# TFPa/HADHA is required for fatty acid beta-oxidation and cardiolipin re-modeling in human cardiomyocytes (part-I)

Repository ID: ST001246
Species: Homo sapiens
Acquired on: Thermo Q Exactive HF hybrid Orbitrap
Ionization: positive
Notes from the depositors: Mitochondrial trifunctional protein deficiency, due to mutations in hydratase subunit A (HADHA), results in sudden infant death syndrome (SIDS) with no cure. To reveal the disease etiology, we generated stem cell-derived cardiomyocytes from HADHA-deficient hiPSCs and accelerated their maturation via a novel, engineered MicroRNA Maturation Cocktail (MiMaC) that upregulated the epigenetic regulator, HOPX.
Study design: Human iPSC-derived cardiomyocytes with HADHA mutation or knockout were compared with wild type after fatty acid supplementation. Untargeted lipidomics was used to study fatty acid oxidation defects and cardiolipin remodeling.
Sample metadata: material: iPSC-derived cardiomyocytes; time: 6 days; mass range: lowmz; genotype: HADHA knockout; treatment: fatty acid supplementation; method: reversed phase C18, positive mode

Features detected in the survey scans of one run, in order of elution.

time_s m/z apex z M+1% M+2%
23 134.1174 2.0e5 - - -
23 144.1018 2.0e5 - - -
24 239.1752 2.6e6 1 15 -
24 218.1385 2.5e6 1 12 -
24 167.0927 1.5e6 1 9 -
24 214.1404 1.1e6 - - -
24 156.0420 9.8e5 1 4 -
24 244.1543 9.5e5 1 14 -
24 242.9254 6.2e5 - - -
24 129.1022 5.8e5 - - -
24 150.0583 5.5e5 - - -
24 185.1647 5.0e5 - - -
24 267.1450 5.0e5 - - -
24 176.0657 4.4e5 - - -
24 174.1488 3.8e5 - - -
24 205.0970 3.7e5 - - -
24 148.1138 3.0e5 - - -
24 232.1541 2.9e5 - - -
24 378.8999 2.9e5 - - -
24 446.8875 2.8e5 - - -
24 199.1805 2.7e5 - - -
24 514.8748 1.9e5 - - -
24 126.0661 1.9e5 - - -
24 173.0784 2.3e6 1 6 -
24 166.0862 1.9e6 1 7 7
24 189.0523 1.5e6 - - -
24 239.1155 1.5e6 1 13 8
24 175.0016 1.5e6 1 7 7
24 275.1421 8.8e5 1 14 -
24 253.1908 7.9e5 1 19 -
24 217.1045 6.5e5 - - -
24 223.1415 6.5e5 1 12 -
24 175.1189 6.4e5 - - -
24 252.0454 5.4e5 1 6 -
24 208.1542 5.0e5 - - -
24 240.0997 3.6e5 - - -
24 188.0705 3.6e5 - - -
24 233.0784 3.4e5 - - -
25 152.0705 2.7e6 1 9 -
25 195.1227 2.5e6 1 9 -
25 151.0964 1.7e6 1 9 -
25 200.1451 1.1e6 1 16 -
25 168.1230 4.9e5 - - -
25 134.0600 4.6e5 - - -
25 199.1488 2.6e5 - - -
25 190.1438 2.2e5 - - -
25 226.0837 2.2e5 - - -
25 212.1491 2.0e5 - - -
25 196.1551 1.9e5 - - -
25 151.0352 3.0e5 - - -
25 270.1099 2.2e5 - - -
26 201.1596 1.2e6 1 12 -
26 200.0737 6.5e5 - - -
26 144.1746 4.7e5 - - -
26 166.1226 4.1e5 - - -
26 284.1258 3.1e5 - - -
26 242.1149 3.1e5 - - -
26 224.1255 2.5e5 - - -
26 252.0995 2.4e5 - - -
26 168.0654 1.9e5 - - -
26 210.0891 1.2e6 1 10 -
26 335.1058 9.2e5 - - -
26 188.1280 9.1e5 - - -
26 233.1858 7.3e5 - - -
26 158.1175 6.7e5 - - -
26 281.2222 6.1e5 - - -
26 200.1280 5.8e5 - - -
26 142.1226 5.6e5 - - -
26 202.1437 5.2e5 1 11 30
26 157.0834 4.8e5 - - -
26 184.1331 4.8e5 - - -
26 160.1331 4.4e5 - - -
26 160.0426 4.3e5 - - -
26 279.2064 4.2e5 - - -
26 180.1022 3.9e5 - - -
26 226.1425 3.8e5 - - -
26 291.2276 3.7e5 - - -
26 219.1125 3.3e5 - - -
26 210.1098 3.3e5 - - -
26 221.2012 3.3e5 - - -
26 277.2118 3.3e5 - - -
26 268.1518 3.1e5 - - -
26 254.1361 2.9e5 - - -
26 183.1016 2.8e5 - - -
26 267.2065 2.8e5 - - -
26 155.1541 2.7e5 - - -
26 265.1910 2.3e5 1 11 -
26 249.2172 2.3e5 - - -
26 247.2015 2.3e5 - - -
26 236.1256 2.3e5 - - -
26 223.1540 2.1e5 - - -
26 196.1335 2.0e5 - - -
26 176.0705 1.9e5 - - -
26 165.0909 1.9e5 - - -
27 194.1150 2.6e6 1 8 3
27 155.1065 2.0e6 1 6 -
27 160.0756 1.6e6 1 8 -
27 217.1544 1.0e6 1 9 -
27 183.1491 7.4e5 - - -
27 293.2223 4.4e5 - - -
